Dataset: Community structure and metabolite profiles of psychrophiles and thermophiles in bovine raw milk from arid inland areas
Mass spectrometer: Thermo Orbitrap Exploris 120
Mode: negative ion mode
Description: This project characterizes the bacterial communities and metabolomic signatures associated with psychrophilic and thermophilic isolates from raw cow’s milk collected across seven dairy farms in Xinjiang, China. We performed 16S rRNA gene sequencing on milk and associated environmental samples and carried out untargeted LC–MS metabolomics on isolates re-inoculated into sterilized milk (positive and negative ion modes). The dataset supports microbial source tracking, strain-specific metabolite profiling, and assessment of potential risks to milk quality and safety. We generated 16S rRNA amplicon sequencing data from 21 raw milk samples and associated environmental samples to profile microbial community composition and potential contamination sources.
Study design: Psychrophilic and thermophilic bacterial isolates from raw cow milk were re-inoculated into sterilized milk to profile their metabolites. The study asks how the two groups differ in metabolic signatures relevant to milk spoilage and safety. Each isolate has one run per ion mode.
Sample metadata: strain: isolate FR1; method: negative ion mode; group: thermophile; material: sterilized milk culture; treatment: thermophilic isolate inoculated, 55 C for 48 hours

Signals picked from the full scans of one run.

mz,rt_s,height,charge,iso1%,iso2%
601.0195,388,7.2e4,-,-,-
850.6037,388,3.8e4,-,-,-
373.0460,388,2.0e5,1,32,-
829.1605,388,7.8e4,-,-,-
327.2550,388,7.4e4,-,-,-
563.2228,388,6.1e4,-,-,-
935.6014,388,5.2e4,-,-,-
234.8207,388,4.8e4,-,-,-
902.1478,388,4.5e4,-,-,-
171.1031,388,4.4e4,-,-,-
711.1344,388,3.7e4,-,-,-
328.1140,389,1.3e5,-,-,-
153.8690,389,1.3e5,-,-,-
593.3140,389,1.2e5,1,50,-
647.3472,389,1.1e5,-,-,-
905.1929,389,8.8e4,-,-,-
861.1021,389,7.7e4,-,-,-
816.6187,389,4.1e4,-,-,-
857.1763,389,5.9e4,-,-,-
355.2286,389,1.0e5,-,-,-
499.4173,389,6.2e4,-,-,-
125.9293,389,4.7e4,-,-,-
806.1629,389,1.1e5,-,-,-
892.1777,389,9.7e4,1,86,-
155.8661,389,9.6e4,-,-,-
889.0987,389,9.5e4,-,-,-
713.1586,389,8.9e4,-,-,-
397.3697,389,7.3e4,-,-,-
969.2062,389,7.2e4,-,-,-
262.1820,389,6.5e4,-,-,-
616.1440,389,5.0e4,-,-,-
756.5940,389,4.2e4,-,-,-
467.2333,390,1.6e5,1,42,-
548.2404,390,1.6e5,-,-,-
578.3253,390,8.0e4,-,-,-
381.3381,390,7.6e4,-,-,-
833.6671,390,7.2e4,-,-,-
423.2948,390,7.2e4,-,-,-
713.0361,390,5.8e4,-,-,-
453.1140,390,5.2e4,-,-,-
902.2648,390,4.5e4,-,-,-
521.2212,390,1.9e5,1,30,37
514.3300,390,1.3e5,-,-,-
870.1756,390,1.1e5,-,-,-
803.5657,390,1.0e5,-,-,-
100.2465,390,9.1e4,-,-,-
835.6204,390,8.4e4,-,-,-
705.4733,390,5.6e4,-,-,-
159.9395,390,5.3e4,-,-,-
650.2328,390,2.0e5,1,40,39
156.9783,390,7.3e4,-,-,-
632.2667,390,7.2e4,-,-,-
283.2286,390,6.9e4,-,-,-
849.6496,390,6.6e4,-,-,-
517.3555,390,4.8e4,-,-,-
550.3070,391,1.4e5,-,-,-
565.3492,391,1.2e5,-,-,-
925.1159,391,7.8e4,-,-,-
172.9584,391,5.2e4,-,-,-
809.0899,391,5.1e4,-,-,-
738.5098,391,4.8e4,-,-,-
648.0945,391,1.4e5,-,-,-
107.3592,391,9.3e4,-,-,-
528.1834,391,5.6e4,-,-,-
744.5540,391,5.5e4,-,-,-
270.2164,391,5.4e4,-,-,-
645.3812,391,5.2e4,-,-,-
733.3645,391,4.5e4,-,-,-
955.1858,391,2.6e5,1,38,31
777.1692,391,1.2e5,-,-,-
843.1562,391,6.9e4,-,-,-
140.9834,391,6.0e4,-,-,-
855.5979,391,5.6e4,-,-,-
635.1252,391,5.1e4,-,-,-
297.2346,391,4.2e4,-,-,-
773.0556,391,2.2e5,-,-,-
775.0509,391,1.5e5,-,-,-
629.3060,391,1.1e5,1,61,-
553.1448,391,8.2e4,-,-,-
509.1715,391,7.3e4,-,-,-
989.1277,392,5.5e4,-,-,-
641.2015,392,5.0e4,-,-,-
934.1888,392,1.2e5,-,-,-
612.1170,392,5.9e4,-,-,-
544.2814,392,5.9e4,-,-,-
209.0674,392,5.5e4,-,-,-
661.2773,392,4.6e4,-,-,-
101.9123,392,6.7e4,-,-,-
693.1356,392,6.2e4,-,-,-
907.1697,392,5.9e4,-,-,-
111.0204,392,5.6e4,-,-,-
708.4919,392,4.9e4,-,-,-
841.1816,393,1.5e5,-,-,-
241.0396,393,7.8e4,-,-,-
379.1922,393,6.8e4,-,-,-
600.1507,393,6.4e4,-,-,-
743.3921,393,6.2e4,-,-,-
899.5371,393,6.0e4,-,-,-
767.5452,393,5.7e4,-,-,-
837.0672,393,1.5e5,-,-,-
445.0860,393,7.5e4,-,-,-
327.2913,393,6.5e4,-,-,-
224.0285,393,5.9e4,-,-,-
821.5680,393,5.3e4,-,-,-
503.3968,393,5.0e4,-,-,-
744.6380,393,4.3e4,-,-,-
373.0462,393,2.8e5,1,38,-
647.0936,393,2.4e5,-,-,-
839.0632,393,9.2e4,-,-,-
611.1629,393,6.8e4,-,-,-
482.3347,393,4.5e4,-,-,-
109.0250,393,7.2e4,-,-,-
998.2006,393,6.0e4,-,-,-
451.3109,393,4.6e4,-,-,-
151.0154,394,7.7e4,-,-,-
675.3563,394,5.6e4,-,-,-
905.1940,394,1.4e5,1,44,-
441.2050,394,1.1e5,-,-,-
587.1272,394,2.5e5,1,44,-
235.9859,394,2.2e5,-,-,-
513.1758,394,2.2e5,-,-,-
611.3857,394,1.5e5,-,-,-
901.0819,394,1.4e5,-,-,-
971.1810,394,8.6e4,-,-,-
705.3910,394,8.5e4,-,-,-
817.3990,394,6.4e4,-,-,-
752.3751,394,6.4e4,-,-,-
463.3112,395,2.3e5,1,33,-
787.3999,395,1.4e5,-,-,-
585.2611,395,1.3e5,1,47,-
531.4466,395,1.2e5,-,-,-
307.1232,395,1.1e5,-,-,-
477.3055,395,1.0e5,-,-,-
794.5524,395,1.0e5,-,-,-
611.2766,395,9.8e4,-,-,-
360.2764,395,9.7e4,-,-,-
903.0764,395,9.5e4,-,-,-
565.3493,395,7.7e4,-,-,-
278.2214,395,7.4e4,-,-,-
171.1031,395,6.3e4,-,-,-
323.0220,395,6.1e4,-,-,-
657.1217,395,5.9e4,-,-,-
969.2069,395,1.3e5,-,-,-
402.3023,395,1.0e5,-,-,-
789.4028,395,7.1e4,-,-,-
705.4734,395,5.1e4,-,-,-
589.1245,395,1.5e5,1,39,-
349.2421,395,7.9e4,-,-,-
359.1538,395,7.3e4,-,-,-
509.1712,395,7.1e4,-,-,-
406.3082,395,5.0e4,-,-,-
671.0850,395,4.8e4,-,-,-
337.2184,396,1.4e5,-,-,-
249.1504,396,1.2e5,-,-,-
886.1682,396,8.9e4,-,-,-
392.3027,396,7.2e4,-,-,-
377.2492,396,7.0e4,-,-,-
138.0201,396,6.7e4,-,-,-
714.1311,396,6.4e4,-,-,-
285.2442,396,5.7e4,-,-,-
491.3775,396,5.6e4,-,-,-
727.1719,396,2.8e5,-,-,-
381.2081,396,9.9e4,-,-,-
965.0888,396,8.7e4,-,-,-
779.5655,396,6.2e4,-,-,-
140.9834,396,5.7e4,-,-,-
806.6308,396,5.0e4,-,-,-
837.1374,396,4.8e4,-,-,-
649.3157,396,4.8e4,-,-,-
950.1793,396,1.0e5,-,-,-
339.2913,396,7.0e4,-,-,-
298.0477,396,6.6e4,-,-,-
132.9006,396,2.8e5,-,-,-
297.0479,396,2.5e5,-,-,-
647.1588,396,7.4e4,-,-,-
389.0774,396,6.9e4,-,-,-
702.5146,396,5.4e4,-,-,-
171.8320,397,6.7e4,-,-,-
711.0385,397,8.4e4,-,-,-
674.1125,397,7.0e4,-,-,-
873.1029,397,5.5e4,-,-,-
471.3492,397,2.0e5,1,41,-
155.8662,397,6.7e4,-,-,-
563.2243,397,6.0e4,-,-,-
209.0675,397,5.3e4,-,-,-
516.2205,397,4.6e4,-,-,-
316.7799,397,4.3e4,-,-,-
698.2327,398,1.8e5,1,45,-
562.3316,398,1.2e5,-,-,-
235.1710,398,1.1e5,-,-,-
632.1722,398,1.1e5,-,-,-
625.3272,398,1.0e5,-,-,-
680.2662,398,9.9e4,-,-,-
575.3035,398,7.6e4,-,-,-
323.1545,398,7.2e4,-,-,-
441.1928,398,7.1e4,-,-,-
701.2353,398,5.2e4,-,-,-
813.3402,398,5.1e4,-,-,-
489.2543,398,4.5e4,-,-,-
709.4905,398,1.8e5,-,-,-
617.1500,398,1.6e5,-,-,-
354.3020,398,1.5e5,-,-,-
598.3088,398,1.4e5,1,59,-
657.1942,398,1.1e5,-,-,-
833.3927,398,7.6e4,-,-,-
347.0118,398,7.0e4,-,-,-
463.0965,398,6.0e4,-,-,-
367.3589,398,5.3e4,-,-,-
327.2551,398,2.7e5,1,24,-
269.2494,398,2.3e5,-,-,-
475.2901,398,1.0e5,-,-,-
777.1686,398,5.7e4,-,-,-
407.1874,398,1.8e5,-,-,-
614.1457,398,1.3e5,-,-,-
728.1751,398,9.3e4,-,-,-
612.1170,398,6.4e4,-,-,-
701.4168,398,6.3e4,-,-,-
622.1929,399,6.3e4,-,-,-
775.0510,399,5.9e4,-,-,-
718.1586,399,5.7e4,-,-,-
416.3393,399,9.7e4,-,-,-
521.3896,399,6.3e4,-,-,-
697.4488,399,8.8e4,-,-,-
581.5283,399,8.6e4,-,-,-
639.2843,399,6.6e4,-,-,-
293.2133,399,6.6e4,-,-,-
696.4713,399,5.6e4,-,-,-
521.1760,400,5.7e4,-,-,-
137.8923,400,1.9e5,-,-,-
617.1563,400,1.1e5,-,-,-
837.0681,400,8.4e4,-,-,-
234.1505,400,6.8e4,-,-,-
552.3118,400,5.7e4,-,-,-
477.1306,400,5.4e4,-,-,-
337.2185,400,2.5e5,-,-,-
656.1933,400,2.0e5,-,-,-
889.1839,400,9.8e4,-,-,-
239.0679,400,7.1e4,-,-,-
921.1875,400,1.3e5,2,82,-
493.3397,400,1.1e5,-,-,-
717.1608,400,8.1e4,-,-,-
381.2079,400,7.5e4,-,-,-
491.3774,400,6.9e4,-,-,-
597.1565,400,6.7e4,-,-,-
138.8905,400,6.7e4,-,-,-
812.3421,400,5.9e4,-,-,-
421.1668,401,1.1e5,-,-,-
901.0821,401,9.2e4,-,-,-
533.1417,401,7.9e4,-,-,-
679.3860,401,7.7e4,-,-,-
715.1305,401,7.5e4,-,-,-
965.0899,401,7.4e4,-,-,-
985.7029,401,9.0e4,-,-,-
674.3987,401,7.9e4,-,-,-
424.2141,401,5.9e4,-,-,-
985.2006,402,1.7e5,-,-,-
600.5223,402,7.4e4,-,-,-
638.2899,402,8.5e4,-,-,-
121.0299,402,7.9e4,-,-,-
323.0222,402,7.2e4,-,-,-
279.2337,402,2.1e5,-,-,-
889.6846,402,8.4e4,-,-,-
150.0096,402,1.1e5,-,-,-
211.0469,402,8.2e4,-,-,-
955.1881,403,9.3e4,-,-,-
861.6460,403,7.5e4,-,-,-
565.2318,403,2.5e5,-,-,-
653.4229,403,2.2e5,-,-,-
620.4273,403,2.1e5,-,-,-
437.3109,403,9.6e4,-,-,-
631.3057,403,8.0e4,-,-,-
323.1725,403,2.0e5,-,-,-
935.5975,403,1.3e5,-,-,-
531.1197,403,1.1e5,-,-,-
700.5329,403,1.0e5,-,-,-
410.2483,403,8.6e4,-,-,-
683.5088,403,7.9e4,-,-,-
847.6479,404,1.7e5,-,-,-
860.6924,404,1.7e5,-,-,-
716.5999,404,1.2e5,-,-,-
772.4576,404,1.1e5,-,-,-
277.1669,404,9.2e4,-,-,-
843.5974,404,8.1e4,-,-,-
604.4280,404,2.4e5,-,-,-
778.5637,404,2.2e5,-,-,-
772.5602,404,1.3e5,-,-,-
777.4043,404,1.2e5,-,-,-
482.3347,404,1.1e5,-,-,-
778.3979,404,9.7e4,-,-,-
685.4839,404,9.4e4,-,-,-
694.6383,404,8.1e4,-,-,-
508.2831,404,1.7e5,-,-,-
891.1757,404,1.0e5,-,-,-
701.2364,404,9.3e4,-,-,-
707.1514,404,9.3e4,-,-,-
397.2033,404,7.7e4,-,-,-
849.5994,404,1.5e5,-,-,-
855.5979,404,1.1e5,-,-,-
588.3296,404,1.1e5,-,-,-
284.2684,404,9.7e4,-,-,-
817.5793,404,9.3e4,-,-,-
499.0730,404,8.8e4,-,-,-
700.4164,405,1.7e5,-,-,-
489.3060,405,9.3e4,-,-,-
349.2422,405,8.0e4,-,-,-
848.6518,405,1.3e5,-,-,-
405.0904,405,9.9e4,-,-,-
700.1703,405,9.3e4,-,-,-
752.3763,405,1.4e5,-,-,-
591.4654,405,1.4e5,-,-,-
311.2237,405,1.0e5,-,-,-
408.2190,405,8.6e4,-,-,-
588.4329,406,2.2e5,-,-,-
953.1952,406,2.0e5,-,-,-
768.5557,406,1.5e5,-,-,-
821.5676,406,1.1e5,-,-,-
816.6192,406,9.9e4,-,-,-
601.5255,406,7.9e4,-,-,-
283.1712,406,2.3e5,-,-,-
446.2249,406,1.9e5,-,-,-
294.1802,406,1.7e5,-,-,-
727.1713,406,1.2e5,-,-,-
282.2528,406,1.1e5,-,-,-
589.3444,406,1.9e5,-,-,-
494.3628,406,1.5e5,-,-,-
508.3514,406,1.2e5,-,-,-
747.5683,406,1.1e5,-,-,-
849.6516,406,1.1e5,-,-,-
803.5655,407,2.5e5,-,-,-
835.6202,407,1.8e5,-,-,-
511.3478,407,1.8e5,-,-,-
600.5229,407,1.5e5,-,-,-
520.1789,407,1.3e5,-,-,-
700.6106,407,1.3e5,-,-,-
395.1878,407,1.0e5,-,-,-
620.2793,407,9.1e4,-,-,-
699.9835,407,8.3e4,-,-,-
688.4958,407,1.5e5,-,-,-
688.5314,407,1.3e5,-,-,-
769.5152,407,9.1e4,-,-,-
593.8756,407,2.2e5,-,-,-
604.4820,407,2.0e5,-,-,-
694.4782,407,1.8e5,-,-,-
842.5933,407,1.8e5,-,-,-
807.5053,407,1.8e5,-,-,-
462.2335,407,1.6e5,-,-,-
439.2161,407,1.5e5,-,-,-
883.6077,407,1.3e5,-,-,-
664.3075,407,1.1e5,-,-,-
845.6789,407,2.4e5,-,-,-
854.5940,407,1.9e5,-,-,-
472.2419,407,1.8e5,-,-,-
695.2593,407,1.6e5,-,-,-
767.5465,407,1.4e5,-,-,-
406.3084,407,1.2e5,-,-,-
467.4484,407,1.1e5,-,-,-
773.4084,407,1.1e5,-,-,-
527.3180,407,9.4e4,-,-,-
939.6710,407,8.8e4,-,-,-
888.6802,408,1.4e5,-,-,-
379.1921,408,1.2e5,-,-,-
685.4837,408,1.2e5,-,-,-
828.5768,408,2.1e5,-,-,-
397.3698,408,2.0e5,-,-,-
716.6003,408,1.6e5,-,-,-
633.4410,408,1.5e5,-,-,-
487.4021,408,1.2e5,-,-,-
898.6999,408,1.4e5,-,-,-
419.0519,408,1.3e5,-,-,-
578.3226,408,1.3e5,-,-,-
813.3401,408,1.2e5,-,-,-
877.5112,408,1.1e5,-,-,-
112.9860,408,1.1e5,-,-,-
827.1616,408,9.5e4,-,-,-
331.2686,409,2.5e5,-,-,-
827.5662,409,2.1e5,-,-,-
846.6797,409,1.9e5,-,-,-
738.5099,409,1.9e5,-,-,-
470.2148,409,1.5e5,-,-,-
569.8753,409,1.4e5,-,-,-
922.6940,409,1.2e5,-,-,-
863.5655,409,1.1e5,-,-,-
699.6000,409,1.0e5,-,-,-
689.4770,409,9.6e4,-,-,-
740.4836,409,2.5e5,-,-,-
788.5492,409,2.1e5,-,-,-
580.8678,409,1.8e5,-,-,-
935.5972,409,1.5e5,-,-,-
739.4757,409,1.4e5,-,-,-
811.3411,409,1.4e5,-,-,-
595.3893,409,1.3e5,-,-,-
698.6326,409,1.3e5,-,-,-
557.4623,409,2.6e5,-,-,-
459.2801,409,2.0e5,-,-,-
861.6470,409,1.6e5,-,-,-
932.7093,409,1.4e5,-,-,-
579.1449,409,1.3e5,-,-,-
768.5137,409,1.3e5,-,-,-
271.2287,409,1.2e5,-,-,-
700.5325,409,1.1e5,-,-,-
